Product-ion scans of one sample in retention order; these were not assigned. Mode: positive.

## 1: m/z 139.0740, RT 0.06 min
56.0135|0.021;
56.0499|0.017;
57.0213|0.354;
57.9352|0.157;
58.0291|0.143;
65.8936|0.016;
97.0644|0.040;
97.0764|0.024;
98.0476|1.000;
98.0964|0.022;
111.0924|0.018;
115.9644|0.070;
116.9720|0.265;
139.0748|0.107

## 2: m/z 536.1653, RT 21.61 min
61.0106|0.025;
73.0470|0.460;
75.0259|0.017;
91.0575|0.543;
149.0451|0.197;
167.0557|0.363;
167.9823|0.012;
174.1826|0.011;
187.1593|0.011;
223.0638|0.044;
225.0427|0.113;
227.0224|0.016;
229.0006|0.015;
239.0946|0.059;
265.0195|0.027;
266.9993|0.216;
281.0511|0.122;
283.0307|0.239;
297.0836|0.025;
299.0620|1.000;
326.9662|0.026;
336.9535|0.013;
344.9760|0.197;
359.0285|0.063;
415.0377|0.274;
447.3455|0.012;
459.2321|0.012;
480.1791|0.012;
503.1074|0.347;
504.1097|0.015;
519.1393|0.282;
536.1651|0.656

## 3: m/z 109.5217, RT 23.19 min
54.9380|0.039;
56.9873|0.066;
65.9925|0.358;
68.9823|0.107;
68.9935|0.031;
71.9403|0.159;
72.9370|0.031;
74.9977|0.818;
77.9988|0.479;
82.0139|0.085;
84.0030|0.080;
86.9929|0.317;
87.0040|1.000;
89.0083|0.110;
89.9506|0.046;
90.9475|0.038;
98.0137|0.126;
98.9511|0.015;
100.0244|0.210;
105.0034|0.451;
107.9614|0.034

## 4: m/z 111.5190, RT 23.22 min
57.9351|0.031;
59.9306|0.025;
69.9938|0.016;
70.9916|0.015;
74.9378|0.015;
78.9990|0.122;
79.9967|0.156;
88.0044|0.700;
89.0021|1.000;
97.0097|0.137;
98.0074|0.217;
100.0141|0.016

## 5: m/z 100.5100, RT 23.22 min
59.0607|0.155;
59.9306|0.139;
76.9333|0.033;
79.9967|0.149;
89.0021|1.000;
94.9439|0.014;
98.0074|0.312

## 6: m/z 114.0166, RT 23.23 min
62.0241|0.064;
71.0293|0.231;
72.9372|0.035;
72.9905|0.039;
80.0345|0.019;
80.9315|0.016;
81.9959|0.428;
90.9478|0.011;
91.0011|1.000;
100.0060|0.131

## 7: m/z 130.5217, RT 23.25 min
51.9404|0.024;
66.9965|0.011;
67.9351|0.185;
68.9430|0.021;
68.9938|0.034;
71.9296|0.024;
72.9375|0.034;
74.9978|0.010;
76.0015|0.098;
77.9989|0.401;
85.0069|0.508;
85.9454|0.041;
87.0042|1.000;
89.9065|0.012;
89.9401|0.025;
90.0048|0.012;
90.9479|0.027;
94.0123|0.021;
96.0095|0.031;
97.0154|0.029;
107.9508|0.023;
108.0232|0.035;
112.9670|0.022;
113.9638|0.315;
118.9430|0.020;
125.9617|0.023;
126.9721|0.238;
128.9518|0.041;
128.9641|0.011

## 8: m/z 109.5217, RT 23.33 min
65.9925|0.034;
68.9935|0.045;
71.9402|0.010;
72.9372|0.026;
74.9977|0.064;
77.9989|0.483;
87.0042|1.000;
89.0085|0.012;
90.9478|0.055;
96.0097|0.016;
98.0136|0.011

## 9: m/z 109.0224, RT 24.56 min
65.9924|0.028;
67.9960|0.022;
70.9418|0.031;
74.9978|0.042;
77.0012|0.437;
86.0065|1.000;
88.9524|0.040;
95.0117|0.036;
106.9633|0.031

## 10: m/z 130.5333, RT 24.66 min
67.9350|0.013;
68.9935|0.059;
71.9295|0.083;
72.9372|0.054;
77.9989|0.580;
85.0070|0.031;
87.0042|1.000;
89.9400|0.077;
90.9478|0.022;
96.0093|0.030;
107.9505|0.058;
108.9585|0.016;
113.9638|0.395;
125.9612|0.029;
126.9725|0.017

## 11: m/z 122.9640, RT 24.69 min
56.9652|0.539;
58.9983|0.020;
61.0076|0.051;
68.0118|0.068;
70.0127|0.410;
72.9372|0.016;
77.0088|0.019;
77.0171|0.014;
79.0180|1.000;
79.0545|0.041;
82.0138|0.087;
88.0233|0.221;
95.0495|0.012;
99.9480|0.011;
100.0244|0.355;
117.9576|0.010;
118.0349|0.151

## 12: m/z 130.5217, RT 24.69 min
67.9350|0.013;
68.9934|0.039;
71.9295|0.059;
72.9372|0.055;
77.9989|0.539;
85.0069|0.033;
87.0042|1.000;
89.9400|0.065;
90.9477|0.027;
96.0093|0.037;
107.9507|0.036;
108.9584|0.012;
113.9638|0.338;
125.9612|0.016;
126.9721|0.013

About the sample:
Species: Camellia sinensis with Eurotium cristatum
Study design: Solid-state fermentation of Fuzhuan brick tea with Eurotium cristatum was followed over several days under different temperatures and moisture contents. The design compares fermentation time, temperature and initial moisture, with blanks, media controls and QC runs.
Medium: 15% initial moisture
Time: day 5
Setting: 27 C fermentation temperature
Project: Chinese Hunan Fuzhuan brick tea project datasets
